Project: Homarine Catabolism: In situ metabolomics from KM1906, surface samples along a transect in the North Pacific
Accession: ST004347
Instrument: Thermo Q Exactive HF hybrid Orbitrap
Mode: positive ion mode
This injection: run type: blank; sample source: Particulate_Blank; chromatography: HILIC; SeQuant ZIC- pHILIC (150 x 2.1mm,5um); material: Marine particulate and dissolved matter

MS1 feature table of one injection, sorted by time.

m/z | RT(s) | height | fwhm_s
213.160 | 877 | 3.0e4 | 10
350.017 | 877 | 2.5e4 | 16
103.087 | 877 | 2.4e4 | 13
142.123 | 878 | 3.6e4 | 42
542.940 | 878 | 3.4e4 | 16
248.170 | 878 | 2.9e4 | 12
314.147 | 878 | 2.4e4 | 7
227.250 | 879 | 3.8e4 | 7
180.073 | 879 | 3.6e4 | 11
154.948 | 879 | 3.6e4 | 15
67.042 | 879 | 3.3e4 | 21
260.009 | 879 | 3.0e4 | 25
192.062 | 879 | 2.6e4 | 11
85.077 | 879 | 2.4e4 | 10
382.130 | 880 | 4.8e4 | 38
110.072 | 880 | 3.4e4 | 25
184.075 | 880 | 3.2e4 | 22
229.199 | 880 | 2.9e4 | 6
99.067 | 880 | 2.8e4 | 23
115.059 | 880 | 2.6e4 | 12
113.071 | 880 | 2.6e4 | 7
84.056 | 880 | 2.4e4 | 9
341.104 | 880 | 6.4e4 | 53
120.973 | 880 | 4.5e4 | 57
81.521 | 880 | 3.3e4 | 12
234.134 | 880 | 2.9e4 | 21
211.097 | 880 | 2.3e4 | 10
94.544 | 881 | 5.4e4 | 21
164.136 | 881 | 3.1e4 | 14
88.051 | 881 | 3.1e4 | 16
339.264 | 882 | 4.7e4 | 187
503.912 | 882 | 3.1e4 | 7
523.897 | 882 | 2.9e4 | 6
141.014 | 882 | 2.6e4 | 9
195.975 | 883 | 9.2e4 | 44
98.097 | 883 | 4.0e4 | 11
80.980 | 883 | 3.7e4 | 72
227.024 | 883 | 3.7e4 | 26
454.961 | 884 | 3.8e4 | 76
192.954 | 884 | 2.6e4 | 6
647.885 | 886 | 2.9e4 | 21
201.001 | 886 | 2.5e4 | 18
299.258 | 886 | 2.3e4 | 10
375.116 | 887 | 2.6e4 | 16
91.055 | 888 | 8.4e4 | 209
251.985 | 888 | 3.7e4 | 104
101.028 | 888 | 3.4e4 | 5
544.939 | 888 | 3.3e4 | 11
131.118 | 889 | 4.8e4 | 157
502.915 | 889 | 3.4e4 | 13
96.056 | 889 | 3.4e4 | 23
415.982 | 889 | 3.2e4 | 35
115.558 | 889 | 2.9e4 | 11
412.948 | 889 | 2.3e4 | 7
77.039 | 890 | 5.1e4 | 13
262.050 | 890 | 4.1e4 | 35
241.155 | 890 | 3.9e4 | 84
234.185 | 891 | 2.9e4 | 14
74.061 | 891 | 7.6e4 | 178
243.017 | 891 | 3.7e4 | 6
398.968 | 891 | 3.1e4 | 25
88.051 | 892 | 2.7e4 | 15
195.025 | 893 | 7.6e4 | 50
83.039 | 893 | 2.8e4 | 6
77.039 | 894 | 5.5e4 | 20
424.264 | 894 | 4.7e4 | 21
101.028 | 894 | 3.4e4 | 12
242.996 | 894 | 3.1e4 | 5
83.038 | 895 | 5.3e4 | 25
360.181 | 895 | 3.0e4 | 12
98.978 | 895 | 2.7e4 | 10
230.248 | 895 | 2.3e4 | 10
343.154 | 896 | 3.6e4 | 17
144.139 | 896 | 3.2e4 | 19
137.056 | 896 | 2.3e4 | 8
118.123 | 897 | 3.4e4 | 41
67.042 | 897 | 3.1e4 | 35
383.400 | 898 | 3.7e4 | 20
122.687 | 898 | 2.7e4 | 10
329.964 | 899 | 4.8e4 | 18
227.257 | 899 | 4.7e4 | 73
197.995 | 899 | 3.9e4 | 47
141.014 | 899 | 2.9e4 | 7
426.949 | 899 | 2.7e4 | 17
397.972 | 899 | 2.5e4 | 13
167.013 | 899 | 2.4e4 | 5
120.056 | 899 | 2.4e4 | 6
354.099 | 900 | 5.7e4 | 16
183.078 | 900 | 3.8e4 | 10
195.088 | 900 | 2.9e4 | 8
192.954 | 900 | 2.8e4 | 11
215.089 | 901 | 6.0e4 | 13
370.991 | 901 | 4.2e4 | 123
179.054 | 901 | 3.8e4 | 73
218.003 | 901 | 2.6e4 | 5
217.007 | 901 | 5.2e4 | 26
89.108 | 901 | 3.5e4 | 46
109.102 | 901 | 3.4e4 | 48
278.995 | 901 | 3.4e4 | 39
229.199 | 901 | 2.6e4 | 5
180.073 | 901 | 2.4e4 | 7
171.138 | 902 | 2.3e4 | 5
254.999 | 903 | 3.3e4 | 53
392.288 | 905 | 4.4e4 | 71
106.038 | 905 | 2.8e4 | 52
214.972 | 905 | 2.8e4 | 8
173.081 | 905 | 2.5e4 | 17
141.014 | 905 | 2.5e4 | 9
159.062 | 906 | 2.9e4 | 9
73.066 | 907 | 2.9e4 | 46
198.185 | 908 | 3.4e4 | 19
104.107 | 909 | 9.4e4 | 36
212.939 | 909 | 2.6e4 | 12
230.140 | 910 | 2.9e4 | 9
125.091 | 910 | 2.8e4 | 4
492.325 | 910 | 2.5e4 | 5
304.993 | 910 | 3.3e4 | 14
290.269 | 910 | 3.1e4 | 9
240.142 | 910 | 2.7e4 | 7
215.164 | 910 | 2.5e4 | 7
271.275 | 911 | 5.8e4 | 44
416.979 | 911 | 4.1e4 | 72
340.083 | 911 | 3.0e4 | 19
195.088 | 911 | 2.8e4 | 11
201.001 | 911 | 2.7e4 | 6
97.040 | 912 | 7.2e4 | 19
159.022 | 912 | 5.6e4 | 6
120.056 | 912 | 5.5e4 | 12
107.061 | 912 | 4.7e4 | 6
84.056 | 912 | 4.4e4 | 16
85.077 | 912 | 3.6e4 | 16
70.041 | 912 | 3.6e4 | 4
130.086 | 912 | 3.6e4 | 41
219.989 | 912 | 3.5e4 | 16
106.038 | 912 | 3.1e4 | 28
192.062 | 912 | 2.9e4 | 7
96.045 | 913 | 7.5e4 | 20
69.045 | 913 | 7.0e4 | 22
96.056 | 913 | 6.8e4 | 7
85.052 | 913 | 6.4e4 | 5
115.123 | 913 | 5.9e4 | 31
137.057 | 913 | 4.8e4 | 7
234.134 | 913 | 2.7e4 | 23
97.051 | 913 | 2.7e4 | 14
98.978 | 913 | 2.5e4 | 22
124.004 | 914 | 7.6e4 | 56
105.034 | 914 | 3.8e4 | 44
239.964 | 914 | 3.7e4 | 50
151.097 | 914 | 2.9e4 | 7
108.045 | 914 | 2.4e4 | 9
99.056 | 915 | 7.5e4 | 9
424.264 | 915 | 4.3e4 | 61
175.990 | 915 | 3.3e4 | 14
122.687 | 915 | 2.8e4 | 19
128.107 | 915 | 2.3e4 | 9
383.400 | 916 | 3.0e4 | 14
112.087 | 916 | 2.6e4 | 6
157.134 | 916 | 2.5e4 | 8
126.067 | 916 | 2.3e4 | 7
105.045 | 917 | 4.5e4 | 115
267.977 | 917 | 3.7e4 | 57
144.139 | 917 | 3.3e4 | 15
159.008 | 917 | 3.3e4 | 14
164.136 | 917 | 2.8e4 | 14
420.332 | 917 | 2.7e4 | 6
350.017 | 917 | 2.6e4 | 8
125.020 | 918 | 9.1e4 | 70
368.098 | 918 | 7.5e4 | 36
99.988 | 918 | 3.3e4 | 36
228.019 | 918 | 3.0e4 | 16
142.996 | 918 | 2.8e4 | 22
123.396 | 918 | 2.7e4 | 9
253.016 | 918 | 2.7e4 | 20
229.199 | 919 | 3.2e4 | 10
503.913 | 919 | 3.2e4 | 4
89.060 | 919 | 3.0e4 | 20
87.056 | 919 | 2.4e4 | 29
60.067 | 921 | 3.6e4 | 36
213.077 | 921 | 3.3e4 | 14
212.165 | 921 | 3.0e4 | 30
304.992 | 921 | 2.6e4 | 23
98.995 | 921 | 8.8e4 | 75
215.019 | 921 | 4.8e4 | 46
316.000 | 921 | 3.9e4 | 17
110.072 | 921 | 3.8e4 | 44
273.127 | 921 | 2.3e4 | 7
141.014 | 921 | 2.3e4 | 7
230.085 | 922 | 3.6e4 | 20
110.060 | 922 | 2.9e4 | 10
278.995 | 922 | 2.7e4 | 12
437.997 | 923 | 8.5e4 | 103
140.067 | 923 | 4.2e4 | 81
243.017 | 923 | 3.7e4 | 47
218.003 | 923 | 3.0e4 | 15
340.349 | 923 | 2.7e4 | 6
227.254 | 924 | 5.2e4 | 8
112.076 | 924 | 3.4e4 | 24
183.033 | 924 | 3.4e4 | 51
219.990 | 924 | 2.8e4 | 7
375.117 | 924 | 2.6e4 | 13
